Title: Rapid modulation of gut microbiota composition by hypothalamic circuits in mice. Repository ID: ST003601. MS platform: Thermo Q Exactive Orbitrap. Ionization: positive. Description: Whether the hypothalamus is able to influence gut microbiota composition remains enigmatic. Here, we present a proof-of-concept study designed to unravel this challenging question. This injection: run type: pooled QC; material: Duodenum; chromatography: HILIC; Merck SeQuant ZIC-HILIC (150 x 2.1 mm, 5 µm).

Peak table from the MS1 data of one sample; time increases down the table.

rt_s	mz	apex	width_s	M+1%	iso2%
1583	186.087	2.7e4	35	-	-
1583	109.076	2.6e4	48	-	-
1590	166.090	2.1e4	23	-	-
1593	104.071	6.9e5	39	-	-
1596	115.070	5.6e5	23	-	-
1596	84.057	5.2e5	42	-	-
1596	72.081	3.2e5	16	-	-
1596	83.072	2.8e4	116	-	-
1600	212.103	2.7e4	184	-	-
1600	185.128	2.1e4	32	-	-
1603	172.956	1.8e5	254	-	-
1603	83.055	6.1e4	51	-	-
1603	96.057	6.0e4	103	-	-
1603	152.118	2.2e4	48	-	-
1606	266.877	4.7e4	187	-	-
1606	223.884	4.0e4	193	-	-
1606	180.022	2.4e4	48	-	-
1609	326.305	2.0e4	29	-	-
1613	215.139	7.0e4	35	-	-
1613	81.025	6.8e4	228	-	-
1613	247.847	6.0e4	164	-	-
1613	231.170	4.2e4	90	-	-
1613	192.077	4.0e4	183	-	-
1613	95.063	3.9e4	132	-	-
1613	160.097	3.6e4	299	-	-
1613	202.180	3.3e4	184	-	-
1613	158.081	3.1e4	71	-	-
1613	169.133	2.6e4	119	-	-
1613	212.139	2.4e4	19	-	-
1613	156.065	2.4e4	212	-	-
1613	170.129	2.1e4	22	-	-
1616	76.039	1.1e6	16	-	-
1616	74.096	1.1e6	35	-	-
1616	130.159	7.2e5	151	-	-
1616	192.944	4.9e5	190	-	-
1616	72.081	4.1e5	19	-	-
1616	74.060	4.0e5	61	-	-
1616	141.113	3.9e5	45	-	-
1616	66.034	2.5e5	113	-	-
1616	114.062	1.1e5	68	-	-
1616	250.903	9.4e4	151	-	-
1616	114.063	9.2e4	39	-	-
1616	167.922	6.7e4	164	-	-
1616	376.295	3.3e4	286	-	-
1616	138.116	3.2e4	19	-	-
1616	79.043	3.1e4	45	-	-
1616	225.881	2.9e4	116	-	-
1616	68.045	2.8e4	164	-	-
1616	121.059	2.6e4	42	-	-
1616	172.097	2.5e4	26	-	-
1616	332.824	2.1e4	58	-	-
1619	104.071	1.2e6	71	-	-
1619	295.227	2.4e4	35	-	-
1622	233.971	2.4e4	38	-	-
1622	183.965	2.3e4	113	-	-
1622	198.124	2.2e4	77	-	-
1622	138.906	2.1e4	19	-	-
1625	148.993	8.1e5	279	-	-
1625	84.057	6.0e5	29	-	-
1625	132.077	3.5e5	13	-	-
1625	61.040	2.7e5	45	-	-
1625	293.896	9.0e4	158	-	-
1625	110.060	6.5e4	29	-	-
1625	252.900	3.7e4	148	-	-
1625	216.196	2.9e4	93	-	-
1625	205.862	2.6e4	22	-	-
1625	174.124	2.5e4	215	-	-
1625	206.154	2.1e4	32	-	-
1628	79.990	5.2e5	74	-	-
1628	94.053	5.1e5	48	-	-
1628	83.081	2.3e5	26	-	-
1628	81.064	6.2e4	23	-	-
1628	95.063	5.7e4	183	-	-
1628	409.314	5.3e4	283	-	-
1628	189.888	4.8e4	119	-	-
1628	135.092	2.9e4	209	-	-
1628	136.112	2.3e4	61	-	-
1628	128.143	2.2e4	42	-	-
1628	202.155	2.1e4	26	-	-
1628	230.186	2.0e4	35	-	-
1632	62.060	3.0e5	26	-	-
1632	520.509	1.8e5	305	-	-
1632	174.953	6.7e4	225	-	-
1632	183.897	3.8e4	109	-	-
1632	149.071	3.5e4	168	-	-
1632	132.107	3.1e4	67	-	-
1632	168.113	2.7e4	26	-	-
1632	186.087	2.5e4	48	-	-
1635	83.058	5.4e5	74	-	-
1635	83.058	4.4e5	45	-	-
1635	208.918	2.1e5	199	-	-
1635	165.925	2.1e5	238	-	-
1635	130.109	7.0e4	80	-	-
1635	307.802	4.0e4	68	-	-
1635	134.045	3.2e4	125	-	-
1635	159.124	2.7e4	119	-	-
1635	130.065	2.5e4	74	-	-
1635	352.296	2.3e4	26	-	-
1638	140.107	2.4e4	58	-	-
1645	72.081	3.4e5	16	-	-
1645	83.040	1.8e5	29	-	-
1645	249.844	5.2e4	151	-	-
1645	138.906	3.4e4	61	-	-
1645	127.032	2.8e4	93	-	-
1648	115.070	6.1e5	48	-	-
1648	232.912	9.8e4	199	-	-
1648	215.979	7.1e4	164	-	-
1648	221.026	2.7e4	68	-	-
1648	137.107	2.2e4	58	-	-
1648	121.076	2.1e4	32	-	-
1651	181.899	7.4e4	206	-	-
1654	76.039	5.9e5	29	-	-
1654	94.053	4.8e5	32	-	-
1654	162.112	2.0e5	23	-	-
1654	154.060	1.0e5	23	-	-
1654	110.060	5.1e4	19	-	-
1654	224.892	4.6e4	138	-	-
1654	159.028	3.4e4	58	-	-
1654	135.079	2.9e4	103	-	-
1654	224.139	2.5e4	35	-	-
1654	232.989	2.3e4	39	-	-
1657	84.057	6.1e5	16	-	-
1657	123.055	5.0e5	45	-	-
1657	102.091	4.7e5	90	-	-
1657	60.081	2.8e5	785	-	-
1657	84.066	8.2e4	22	-	-
1657	125.939	5.2e4	234	-	-
1657	305.805	3.1e4	87	-	-
1657	292.227	2.9e4	109	-	-
1657	393.297	2.6e4	52	-	-
1661	72.081	3.4e5	13	6	-
1661	146.060	2.6e4	19	-	-
1661	308.091	2.5e4	109	-	-
1664	213.123	2.9e4	125	-	-
1664	156.113	2.5e4	26	-	-
1664	139.095	2.4e4	80	-	-
1667	84.057	6.9e5	13	-	-
1667	83.040	2.5e5	29	-	-
1667	183.076	2.2e4	48	-	-
1670	95.036	2.3e4	129	-	-
1674	82.048	7.3e5	10	-	-
1674	167.093	2.1e4	23	-	-
1677	134.106	2.0e4	29	-	-
1680	72.081	3.7e5	19	-	-
1680	96.057	7.5e4	229	-	-
1680	114.070	7.5e4	61	-	-
1680	140.107	2.5e4	55	-	-
1680	186.087	2.0e4	26	-	-
1683	74.096	8.4e5	32	-	-
1683	104.071	8.2e5	29	-	-
1683	108.068	6.9e5	45	-	-
1683	94.053	5.3e5	48	-	-
1683	60.081	3.1e5	118	-	-
1683	213.983	2.5e5	222	-	-
1683	110.060	5.5e4	29	-	-
1683	392.315	3.3e4	254	-	-
1683	165.112	2.7e4	80	-	-
1683	187.087	2.5e4	45	-	-
1683	172.097	2.4e4	35	-	-
1683	170.081	2.3e4	64	-	-
1683	441.340	2.2e4	61	-	-
1683	180.138	2.1e4	22	-	-
1683	80.045	2.0e4	19	-	-
1686	76.039	5.6e5	35	-	-
1686	67.042	4.8e5	183	-	-
1686	230.915	1.8e5	180	-	-
1686	108.057	1.3e5	351	-	-
1686	186.930	1.0e5	141	-	-
1686	84.044	9.2e4	32	-	-
1686	114.062	7.8e4	96	-	-
1686	227.956	6.8e4	80	-	-
1686	372.289	3.3e4	22	-	-
1686	89.079	2.8e4	52	-	-
1686	172.108	2.8e4	167	-	-
1686	283.103	2.6e4	96	-	-
1686	217.155	2.4e4	67	-	-
1686	158.093	2.3e4	68	-	-
1686	183.088	2.3e4	35	-	-
1686	154.086	2.3e4	48	-	-
1686	174.149	2.2e4	48	-	-
1686	355.283	2.1e4	74	-	-
1690	61.040	3.1e5	39	-	-
1690	216.196	3.5e4	45	-	-
1690	169.133	2.6e4	58	-	-
1690	200.139	2.3e4	26	-	-
1696	210.112	3.0e4	32	-	-
1696	211.108	2.2e4	32	-	-
1696	277.910	2.2e4	48	-	-
1699	81.042	1.2e5	58	-	-
1699	196.910	4.5e4	122	-	-
1699	170.117	2.3e4	55	-	-
1703	110.060	6.6e4	23	-	-
1703	95.064	6.2e4	58	-	-
1703	198.907	5.2e4	112	-	-
1703	848.767	3.0e4	29	-	-
1703	115.123	2.9e4	23	-	-
1703	307.282	2.9e4	270	-	-
1703	196.108	2.7e4	264	-	-
1703	198.124	2.5e4	35	-	-
1703	135.092	2.3e4	23	-	-
